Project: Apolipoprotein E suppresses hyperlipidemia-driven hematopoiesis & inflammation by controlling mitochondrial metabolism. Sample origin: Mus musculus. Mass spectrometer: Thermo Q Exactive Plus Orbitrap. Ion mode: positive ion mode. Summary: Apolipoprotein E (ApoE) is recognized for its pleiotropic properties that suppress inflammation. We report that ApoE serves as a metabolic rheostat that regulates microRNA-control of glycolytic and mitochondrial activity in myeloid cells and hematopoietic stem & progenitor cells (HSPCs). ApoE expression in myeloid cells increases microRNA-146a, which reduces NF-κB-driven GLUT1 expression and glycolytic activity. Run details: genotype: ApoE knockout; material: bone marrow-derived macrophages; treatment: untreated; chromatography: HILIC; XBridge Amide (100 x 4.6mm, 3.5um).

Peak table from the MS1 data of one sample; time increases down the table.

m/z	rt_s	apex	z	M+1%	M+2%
612.9831	552	1.0e6	-	-	-
121.9744	552	7.7e5	-	-	-
694.9851	552	5.0e5	-	-	-
426.9869	552	5.0e5	-	-	-
146.0811	552	4.6e5	-	-	-
329.0067	552	4.3e5	-	-	-
508.9901	552	3.6e5	-	-	-
590.9932	552	2.8e5	-	-	-
123.9715	552	2.7e5	-	-	-
531.9853	552	2.4e5	-	-	-
493.0125	552	2.1e5	-	-	-
333.9919	552	1.9e5	-	-	-
176.0659	553	4.3e5	-	-	-
104.9993	553	2.5e5	-	-	-
736.9704	555	9.8e5	-	-	-
351.0188	555	9.0e5	-	-	-
164.9479	555	7.0e5	-	-	-
82.9448	555	6.9e5	-	-	-
217.0056	555	5.5e5	-	-	-
582.9941	555	4.9e5	-	-	-
708.9877	555	4.3e5	-	-	-
162.0500	555	3.8e5	-	-	-
203.9775	555	3.2e5	-	-	-
820.9704	555	2.5e5	-	-	-
655.9700	555	2.3e5	-	-	-
404.2060	555	2.2e5	-	-	-
120.9870	555	2.1e5	-	-	-
251.0324	555	2.0e5	-	-	-
104.9874	557	8.7e5	-	-	-
299.0088	557	7.7e5	-	-	-
172.9796	557	6.6e5	-	-	-
818.9721	557	6.5e5	-	-	-
105.0456	557	6.0e5	-	-	-
255.0576	557	4.0e5	-	-	-
105.0031	557	3.1e5	-	-	-
146.0269	557	2.4e5	-	-	-
585.9842	557	2.2e5	-	-	-
463.0146	557	2.1e5	-	-	-
76.4791	557	1.4e5	-	-	-
336.9853	558	1.0e6	-	-	-
